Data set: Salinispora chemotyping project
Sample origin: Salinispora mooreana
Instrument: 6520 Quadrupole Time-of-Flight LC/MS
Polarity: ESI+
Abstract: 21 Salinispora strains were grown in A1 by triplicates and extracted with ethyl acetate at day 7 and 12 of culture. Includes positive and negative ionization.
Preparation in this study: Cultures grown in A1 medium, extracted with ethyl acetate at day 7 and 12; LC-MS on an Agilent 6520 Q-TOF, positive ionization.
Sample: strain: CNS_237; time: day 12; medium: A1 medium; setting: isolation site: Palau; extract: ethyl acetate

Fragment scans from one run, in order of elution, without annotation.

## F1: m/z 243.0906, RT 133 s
<pre>
102.031 = 20
145.099 = 3
157.082 = 2
171.833 = 2
172.089 = 85
172.136 = 5
172.159 = 3
173.091 = 16
173.123 = 3
198.067 = 100
198.124 = 3
200.087 = 20
200.135 = 2
243.091 = 79
</pre>

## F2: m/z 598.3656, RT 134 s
<pre>
113.065 = 12
113.082 = 25
116.073 = 29
116.108 = 100
116.126 = 28
157.929 = 7
157.965 = 16
158.119 = 33
</pre>

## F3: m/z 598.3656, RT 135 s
<pre>
113.062 = 78
113.091 = 8
114.093 = 35
114.122 = 2
114.139 = 3
116.066 = 4
158.119 = 100
223.004 = 3
402.812 = 3
517.929 = 5
529.564 = 3
</pre>

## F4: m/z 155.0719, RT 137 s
<pre>
105.003 = 33
107.087 = 55
109.100 = 100
109.136 = 6
111.144 = 19
113.064 = 29
130.875 = 6
137.059 = 70
140.051 = 14
150.113 = 5
155.072 = 88
</pre>

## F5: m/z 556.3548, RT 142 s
<pre>
102.056 = 6
102.091 = 18
144.102 = 100
144.154 = 3
144.178 = 4
146.081 = 17
158.120 = 47
158.175 = 2
159.119 = 4
219.135 = 6
317.229 = 8
393.260 = 8
556.351 = 6
</pre>

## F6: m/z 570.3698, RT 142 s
<pre>
116.065 = 4
116.107 = 7
116.126 = 1
158.118 = 54
158.807 = 2
159.113 = 9
159.127 = 3
165.133 = 4
355.196 = 6
566.856 = 2
567.449 = 2
567.584 = 2
570.369 = 100
</pre>

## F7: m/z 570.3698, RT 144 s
<pre>
116.072 = 7
116.107 = 11
158.093 = 2
158.120 = 100
158.172 = 4
159.121 = 8
570.367 = 14
</pre>

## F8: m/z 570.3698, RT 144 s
<pre>
100.077 = 11
113.059 = 22
114.087 = 5
116.073 = 100
116.106 = 11
140.104 = 6
158.119 = 89
171.117 = 6
263.137 = 3
</pre>

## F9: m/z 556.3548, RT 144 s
<pre>
116.108 = 4
144.104 = 25
146.083 = 100
165.089 = 6
175.149 = 7
175.170 = 3
194.088 = 8
203.145 = 5
375.243 = 8
556.353 = 19
</pre>

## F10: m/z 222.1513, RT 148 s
<pre>
104.049 = 31
110.060 = 100
112.078 = 33
207.096 = 48
</pre>

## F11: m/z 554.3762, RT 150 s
<pre>
116.104 = 3
158.119 = 60
159.122 = 4
551.772 = 2
554.372 = 100
</pre>

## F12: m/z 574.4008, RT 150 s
<pre>
116.108 = 16
158.118 = 100
159.124 = 4
209.970 = 3
556.372 = 8
556.898 = 3
570.697 = 2
574.395 = 27
</pre>

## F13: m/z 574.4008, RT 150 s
<pre>
113.063 = 7
116.071 = 10
116.103 = 2
123.119 = 16
123.154 = 2
158.120 = 100
159.124 = 9
275.159 = 4
</pre>

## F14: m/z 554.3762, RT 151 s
<pre>
100.072 = 3
113.059 = 6
113.071 = 3
116.071 = 44
116.106 = 14
128.109 = 12
158.119 = 100
158.169 = 3
</pre>

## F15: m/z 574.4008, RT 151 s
<pre>
116.069 = 3
116.105 = 8
158.119 = 100
158.156 = 6
265.218 = 5
399.273 = 13
399.303 = 2
557.385 = 4
574.399 = 34
</pre>

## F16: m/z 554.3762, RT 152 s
<pre>
116.105 = 23
157.138 = 3
158.118 = 75
158.177 = 3
550.707 = 2
552.042 = 5
554.373 = 100
</pre>

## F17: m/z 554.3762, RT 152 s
<pre>
100.075 = 11
113.059 = 15
113.083 = 3
115.931 = 6
116.072 = 75
116.109 = 7
117.130 = 4
158.119 = 100
158.169 = 3
</pre>

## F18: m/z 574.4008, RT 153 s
<pre>
116.108 = 6
116.122 = 4
158.119 = 100
158.191 = 3
158.200 = 3
159.126 = 10
198.124 = 4
556.392 = 3
574.395 = 20
</pre>

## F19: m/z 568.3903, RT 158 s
<pre>
116.069 = 4
116.107 = 13
158.093 = 3
158.119 = 36
398.154 = 1
565.002 = 1
568.392 = 100
</pre>

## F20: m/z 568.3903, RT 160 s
<pre>
114.092 = 20
114.120 = 3
116.072 = 19
117.112 = 8
158.046 = 4
158.117 = 100
158.178 = 2
158.209 = 2
183.100 = 15
320.999 = 3
491.077 = 2
568.384 = 18
</pre>

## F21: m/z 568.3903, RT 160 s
<pre>
116.070 = 100
116.110 = 17
128.109 = 22
140.109 = 17
158.002 = 4
158.121 = 88
159.040 = 5
</pre>

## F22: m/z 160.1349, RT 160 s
<pre>
115.056 = 100
115.089 = 17
124.556 = 11
</pre>

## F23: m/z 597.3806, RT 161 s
<pre>
116.119 = 9
158.120 = 15
158.178 = 2
210.839 = 2
536.519 = 3
593.584 = 7
593.805 = 2
593.968 = 3
594.084 = 2
597.378 = 100
</pre>

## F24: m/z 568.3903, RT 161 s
<pre>
158.121 = 93
160.070 = 2
328.108 = 3
375.685 = 4
498.437 = 3
568.390 = 100
</pre>

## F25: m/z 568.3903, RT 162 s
<pre>
116.107 = 10
116.125 = 3
158.119 = 100
158.178 = 3
158.848 = 6
568.387 = 10
</pre>

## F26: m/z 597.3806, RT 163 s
<pre>
113.056 = 4
116.070 = 23
116.107 = 3
158.120 = 100
158.169 = 3
158.204 = 3
174.110 = 26
174.132 = 9
364.361 = 3
593.898 = 2
597.376 = 45
</pre>

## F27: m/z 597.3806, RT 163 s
<pre>
100.074 = 22
100.115 = 3
113.060 = 15
113.078 = 3
116.068 = 4
116.106 = 17
158.119 = 100
159.118 = 11
161.040 = 4
176.127 = 7
176.145 = 3
</pre>

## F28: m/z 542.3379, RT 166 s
<pre>
100.078 = 23
128.067 = 24
146.058 = 6
146.083 = 100
147.086 = 2
158.115 = 7
</pre>

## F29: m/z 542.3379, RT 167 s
<pre>
100.077 = 100
100.104 = 9
116.108 = 38
116.140 = 5
146.084 = 94
146.111 = 18
161.094 = 69
161.150 = 9
368.904 = 6
</pre>

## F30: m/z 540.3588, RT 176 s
<pre>
144.103 = 100
144.166 = 2
540.356 = 58
</pre>

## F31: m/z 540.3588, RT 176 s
<pre>
100.073 = 16
101.902 = 2
102.092 = 2
113.061 = 8
144.079 = 11
144.102 = 100
144.153 = 3
144.953 = 3
292.095 = 3
</pre>

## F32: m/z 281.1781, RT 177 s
<pre>
105.072 = 35
105.095 = 9
107.084 = 59
115.053 = 78
123.077 = 9
128.044 = 31
129.071 = 78
143.082 = 53
144.096 = 100
144.132 = 10
159.113 = 65
172.090 = 24
192.079 = 33
215.107 = 34
</pre>

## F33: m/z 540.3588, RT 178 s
<pre>
100.078 = 64
100.103 = 12
102.056 = 49
102.091 = 76
102.134 = 8
116.070 = 56
144.104 = 100
</pre>

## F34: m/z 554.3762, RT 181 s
<pre>
113.058 = 2
116.072 = 1
116.107 = 2
158.090 = 2
158.119 = 47
159.123 = 2
281.171 = 1
554.374 = 100
</pre>

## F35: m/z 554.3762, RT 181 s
<pre>
116.072 = 10
116.108 = 8
158.119 = 100
159.124 = 4
554.372 = 13
</pre>

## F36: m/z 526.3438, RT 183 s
<pre>
116.105 = 4
146.048 = 10
146.082 = 100
158.121 = 12
259.201 = 11
303.236 = 6
363.252 = 42
526.341 = 25
</pre>

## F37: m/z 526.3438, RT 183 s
<pre>
101.057 = 17
105.070 = 51
116.074 = 21
116.113 = 13
144.837 = 5
146.082 = 100
146.093 = 59
146.158 = 17
147.114 = 39
196.075 = 18
272.056 = 5
</pre>

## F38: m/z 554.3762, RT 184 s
<pre>
116.076 = 4
116.107 = 9
144.100 = 5
158.119 = 65
158.169 = 2
159.122 = 5
209.117 = 8
550.907 = 1
554.374 = 100
</pre>

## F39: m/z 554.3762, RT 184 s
<pre>
100.931 = 3
109.030 = 11
113.061 = 45
113.108 = 3
116.072 = 54
116.102 = 2
140.101 = 25
140.124 = 3
158.118 = 100
158.190 = 2
179.105 = 20
489.821 = 3
</pre>

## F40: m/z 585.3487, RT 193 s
<pre>
134.101 = 8
137.130 = 9
139.036 = 10
143.086 = 10
151.074 = 13
183.102 = 14
183.115 = 8
231.173 = 8
235.131 = 30
275.168 = 24
277.171 = 6
293.178 = 100
293.251 = 8
294.181 = 16
</pre>

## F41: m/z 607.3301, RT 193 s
<pre>
315.161 = 100
315.186 = 41
316.005 = 3
316.163 = 25
607.325 = 23
</pre>

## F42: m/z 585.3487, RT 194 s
<pre>
291.801 = 8
292.105 = 5
293.177 = 100
293.218 = 31
293.279 = 3
293.832 = 5
294.183 = 25
</pre>

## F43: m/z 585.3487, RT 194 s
<pre>
107.084 = 15
109.060 = 12
111.045 = 47
139.038 = 11
173.091 = 10
173.131 = 16
192.071 = 50
193.085 = 14
205.122 = 32
229.154 = 39
235.132 = 13
293.181 = 100
294.177 = 17
295.952 = 10
</pre>

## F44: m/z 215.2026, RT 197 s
<pre>
109.100 = 88
109.126 = 18
109.146 = 7
110.116 = 13
111.112 = 70
113.095 = 100
113.123 = 8
123.116 = 34
127.114 = 23
127.144 = 4
180.106 = 4
</pre>

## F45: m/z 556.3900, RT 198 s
<pre>
116.108 = 15
116.140 = 1
158.119 = 49
158.177 = 1
553.040 = 2
556.388 = 100
</pre>

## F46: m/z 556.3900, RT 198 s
<pre>
113.061 = 28
113.112 = 2
114.091 = 13
116.071 = 21
116.106 = 44
116.133 = 5
125.098 = 13
158.119 = 100
159.107 = 2
323.225 = 4
</pre>

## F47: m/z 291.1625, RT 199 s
<pre>
108.057 = 44
119.085 = 71
129.071 = 100
147.118 = 29
150.066 = 47
156.089 = 33
161.053 = 37
167.072 = 28
171.117 = 30
175.075 = 36
175.113 = 66
190.060 = 27
192.123 = 30
201.092 = 60
</pre>

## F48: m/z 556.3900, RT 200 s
<pre>
116.110 = 13
116.137 = 1
158.117 = 59
158.154 = 4
158.176 = 2
175.150 = 3
428.398 = 7
538.726 = 2
553.289 = 3
553.859 = 3
554.776 = 2
556.389 = 100
</pre>

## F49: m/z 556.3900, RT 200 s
<pre>
116.073 = 6
116.108 = 72
153.087 = 25
158.117 = 100
536.964 = 2
</pre>

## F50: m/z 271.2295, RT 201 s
<pre>
107.088 = 30
113.996 = 100
114.057 = 28
145.099 = 25
173.128 = 27
210.768 = 13
244.116 = 27
252.892 = 7
</pre>

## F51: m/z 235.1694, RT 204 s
<pre>
235.110 = 16
235.171 = 100
235.207 = 17
235.281 = 4
</pre>

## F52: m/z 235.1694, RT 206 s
<pre>
135.064 = 1
165.095 = 11
165.137 = 2
235.170 = 100
</pre>

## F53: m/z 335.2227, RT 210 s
<pre>
145.007 = 1
153.125 = 5
153.142 = 3
216.146 = 1
277.183 = 5
330.305 = 1
335.224 = 100
</pre>

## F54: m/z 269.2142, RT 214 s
<pre>
106.004 = 22
123.120 = 100
137.133 = 29
141.090 = 15
147.119 = 51
147.143 = 11
165.130 = 76
165.164 = 10
167.107 = 35
169.118 = 30
183.139 = 24
209.195 = 9
251.222 = 14
269.211 = 81
</pre>

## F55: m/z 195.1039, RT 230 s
<pre>
121.031 = 100
121.052 = 9
139.046 = 16
167.072 = 8
</pre>

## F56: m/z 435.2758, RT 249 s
<pre>
245.156 = 7
245.178 = 2
355.258 = 2
373.144 = 1
373.256 = 9
403.254 = 20
415.056 = 3
417.267 = 54
417.344 = 1
418.267 = 10
433.287 = 1
435.277 = 100
</pre>

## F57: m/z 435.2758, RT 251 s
<pre>
281.132 = 14
329.250 = 26
356.138 = 8
373.281 = 10
374.082 = 7
374.988 = 8
375.248 = 16
399.245 = 13
403.248 = 13
415.205 = 9
417.267 = 100
417.818 = 11
418.261 = 7
435.278 = 90
</pre>
